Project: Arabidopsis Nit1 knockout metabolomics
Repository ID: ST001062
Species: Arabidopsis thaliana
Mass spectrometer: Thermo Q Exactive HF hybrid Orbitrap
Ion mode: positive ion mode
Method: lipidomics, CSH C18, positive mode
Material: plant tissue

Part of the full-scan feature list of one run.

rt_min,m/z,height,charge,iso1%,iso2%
7.52,671.5595,7.8e5,1,57,-
7.52,835.6229,6.5e5,1,53,-
7.52,1053.7345,6.5e5,-,-,-
7.52,1002.7615,5.3e5,1,61,-
7.52,595.4728,5.2e5,1,56,-
7.52,678.5829,5.2e5,1,57,-
7.53,654.6404,7.9e5,1,35,-
7.54,699.6455,6.3e5,-,-,-
7.54,214.1021,1.6e6,-,-,-
7.56,680.5989,3.7e6,1,51,-
7.56,739.6379,9.0e5,1,49,16
7.56,685.5542,5.9e5,1,35,-
7.56,734.6817,5.4e5,1,48,-
7.56,634.5935,4.9e5,-,-,-
7.57,688.6229,4.6e6,1,44,12
7.57,878.7071,9.2e5,1,64,16
7.58,214.0803,1.3e6,-,-,-
7.58,856.7260,8.3e5,1,58,-
7.58,744.5942,7.7e5,1,59,-
7.59,684.6515,2.1e6,-,-,-
7.59,747.6819,1.9e6,1,56,20
7.59,805.6846,1.4e6,1,62,25
7.59,706.6344,1.4e6,1,38,-
7.59,780.6305,1.1e6,1,69,-
7.59,1059.7487,8.1e5,1,70,28
7.59,765.6920,6.9e5,1,54,26
7.59,1054.7937,6.2e5,-,-,-
7.60,214.0995,1.1e6,-,-,-
7.60,214.1057,8.0e5,-,-,-
7.63,302.1449,1.0e6,-,-,-
7.63,844.6055,7.1e5,1,75,-
7.64,847.6441,2.9e6,1,56,20
7.64,682.6146,1.3e6,1,50,15
7.64,206.0896,1.3e6,-,-,-
7.64,671.5597,6.2e5,1,49,-
7.64,1051.7432,5.7e5,1,60,-
7.65,854.6636,1.2e6,1,65,15
7.65,666.6048,1.1e6,1,37,-
7.65,425.8019,5.9e5,2,60,-
7.65,842.6882,5.3e6,1,58,21
7.65,1046.7880,1.6e6,1,70,30
7.65,670.6150,7.9e5,-,-,-
7.65,407.3678,6.9e5,1,38,-
7.66,826.5973,1.6e6,1,45,-
7.66,413.8020,1.6e6,2,55,-
7.66,425.3783,1.2e6,1,34,-
7.66,383.3678,1.1e6,1,29,-
7.66,635.5766,7.3e5,1,52,-
7.66,808.5506,6.5e5,1,45,-
7.66,1000.7601,6.4e5,1,66,-
7.66,653.5881,6.2e5,1,37,-
7.66,872.6170,5.6e5,-,-,-
7.67,685.6612,9.5e5,1,57,-
7.67,850.6313,4.7e6,1,44,13
7.67,854.6898,2.8e6,1,51,16
7.67,192.1632,2.4e6,2,17,-
7.67,859.6436,1.5e6,1,55,21
7.67,790.5981,1.3e6,-,-,-
7.67,750.6310,1.1e6,-,-,-
7.67,716.6413,9.4e5,1,51,-
7.67,737.6221,8.3e5,1,44,-
7.67,601.4984,7.4e5,1,42,-
7.67,397.3836,5.8e5,-,-,-
7.67,773.2755,5.7e5,-,-,-
7.67,599.5554,4.9e5,-,-,-
7.67,1072.8010,4.9e5,-,-,-
7.68,151.0756,4.9e6,1,12,-
7.68,192.1688,1.6e6,2,15,-
7.68,192.4139,1.4e6,-,-,-
7.68,192.4195,9.2e5,-,-,-
7.68,191.1069,8.0e5,-,-,-
7.68,550.4176,5.8e5,-,-,-
7.68,465.3733,5.7e5,-,-,-
7.68,533.4369,5.1e5,-,-,-
7.68,149.1326,5.1e5,-,-,-
7.68,341.3208,5.0e5,-,-,-
7.69,795.6768,6.7e5,1,68,-
7.69,177.1641,5.7e5,-,-,-
7.69,392.7785,5.5e5,-,-,-
7.69,772.2732,5.3e5,3,150,-
7.69,212.0745,5.3e5,-,-,-
7.70,908.7177,3.1e6,1,71,18
7.70,522.5616,2.4e6,-,-,-
7.70,887.7385,2.2e6,-,-,-
7.70,789.5945,2.2e6,-,-,-
7.70,766.6523,2.0e6,1,53,-
7.70,816.7231,1.4e6,1,68,-
7.70,546.5267,1.1e6,1,43,-
7.70,769.4894,8.6e5,1,64,-
7.70,806.5334,5.8e5,-,-,-
7.70,724.6830,5.5e5,-,-,-
7.71,236.1679,2.5e6,-,-,-
7.71,751.7123,5.8e5,1,62,-
7.72,886.7358,3.0e6,-,-,-
7.72,523.5652,8.4e5,-,-,-
7.72,888.7417,6.1e5,-,-,-
7.73,162.1491,1.1e6,-,-,-
7.73,882.0277,8.2e5,2,107,-
7.73,892.2440,7.2e5,1,90,84
7.73,162.1534,7.2e5,-,-,-
7.73,162.3999,6.0e5,-,-,-
7.73,896.6724,5.7e5,1,61,-
7.73,630.5983,5.2e6,1,44,12
7.73,653.5642,3.2e6,1,50,13
7.73,448.8411,1.1e6,2,65,-
7.74,669.5379,7.7e5,1,40,-
7.74,463.4306,5.0e5,-,-,-
7.76,593.5511,5.3e5,1,28,-
7.77,633.5442,1.0e6,1,39,-
7.77,628.5888,5.3e5,1,42,-
7.78,800.7293,1.8e6,1,59,18
7.78,805.6844,1.3e6,1,54,20
7.78,782.7183,5.5e5,1,58,-
7.79,785.5536,2.2e6,-,-,-
7.79,646.5933,1.6e6,1,51,-
7.79,821.6279,8.3e5,-,-,-
7.79,722.6458,6.5e5,-,-,-
7.81,392.7786,8.7e5,2,56,-
7.81,816.6729,7.0e5,-,-,-
7.81,786.5563,5.6e5,1,26,-
7.81,1164.8410,5.4e5,1,79,29
7.81,784.5501,4.1e6,-,-,-
7.81,835.6439,2.9e6,1,55,18
7.81,830.6888,2.6e6,1,57,19
7.81,413.2669,1.5e6,-,-,-
7.81,395.3679,1.4e6,1,35,-
7.81,789.6175,7.4e5,1,58,28
7.82,775.6796,1.1e6,1,53,-
7.86,694.6726,5.9e5,-,-,-
7.86,129.1024,5.1e5,-,-,-
7.87,690.6386,4.8e6,1,44,9
7.87,813.6228,4.7e6,1,64,22
7.87,586.5930,3.3e6,1,42,11
7.87,710.6669,3.2e6,1,47,-
7.87,782.6460,2.8e6,1,64,-
7.87,680.6565,2.7e6,1,51,11
7.87,632.5986,2.0e6,1,52,12
7.87,551.5561,1.9e6,1,41,4
7.87,747.6087,1.7e6,1,49,-
7.87,854.6651,1.7e6,1,58,-
7.87,715.6401,1.3e6,1,62,22
7.87,409.3835,1.2e6,1,35,-
7.87,1032.8411,1.2e6,1,78,27
7.87,1002.7751,1.2e6,1,59,33
7.87,209.0811,1.2e6,-,-,-
7.87,685.6658,1.1e6,1,41,-
7.87,281.1654,1.1e6,-,-,-
7.87,191.0706,9.9e5,-,-,-
7.87,425.2904,9.3e5,-,-,-
7.87,770.7245,8.7e5,-,-,-
7.87,765.6184,8.7e5,1,32,-
7.87,383.3314,8.0e5,1,34,-
7.87,575.5043,7.8e5,1,49,-
7.87,479.3934,6.8e5,-,-,-
7.87,672.6296,6.7e5,1,55,-
7.87,380.2799,6.1e5,-,-,-
7.87,568.5826,6.1e5,-,-,-
7.87,769.4885,6.0e5,1,38,-
7.87,702.6383,5.8e5,1,57,-
7.87,787.6013,5.7e5,1,51,-
7.87,167.0341,5.7e5,-,-,-
7.87,407.2799,5.6e5,-,-,-
7.87,884.7865,5.4e5,1,70,-
7.87,425.3787,5.3e5,-,-,-
7.87,393.2914,5.0e5,-,-,-
7.87,706.6721,4.9e5,1,51,-
7.87,338.3422,4.9e5,-,-,-
7.87,595.4732,1.5e6,1,56,-
7.87,597.4887,1.3e6,-,-,-
7.89,598.4919,6.0e5,-,-,-
7.90,749.6237,9.0e5,-,-,-
7.90,896.6741,8.4e5,1,54,-
7.92,784.6614,2.7e6,1,52,20
7.92,957.2722,2.6e6,1,85,77
7.92,933.2724,1.9e6,1,87,67
7.92,226.5610,1.9e6,1,9,-
7.92,789.6175,1.7e6,1,49,16
7.92,226.8110,1.7e6,-,-,-
7.92,227.0606,1.5e6,2,23,-
7.92,226.5683,1.2e6,-,-,-
7.92,226.8183,1.0e6,2,45,-
7.92,907.1549,9.5e5,1,90,-
7.92,227.0679,9.3e5,2,19,-
7.92,227.3105,8.3e5,-,-,-
7.92,893.2359,6.5e5,1,43,-
7.93,163.1331,1.8e6,-,-,-
7.93,732.6477,1.2e6,1,55,-
7.93,907.3453,1.1e6,-,-,-
7.93,228.1052,8.6e5,-,-,-
7.93,892.2391,5.8e5,-,-,-
7.93,891.2386,5.5e5,-,-,-
7.95,214.1021,1.3e6,-,-,-
7.95,160.0230,5.8e5,-,-,-
7.95,236.0740,9.4e5,-,-,-
7.95,144.1749,6.8e5,-,-,-
7.97,650.6244,8.5e5,1,37,-
7.97,747.6816,7.0e5,1,58,-
7.97,805.6841,5.3e5,1,67,-
7.97,815.7443,4.9e5,1,67,17
7.99,413.2667,2.0e6,1,31,-
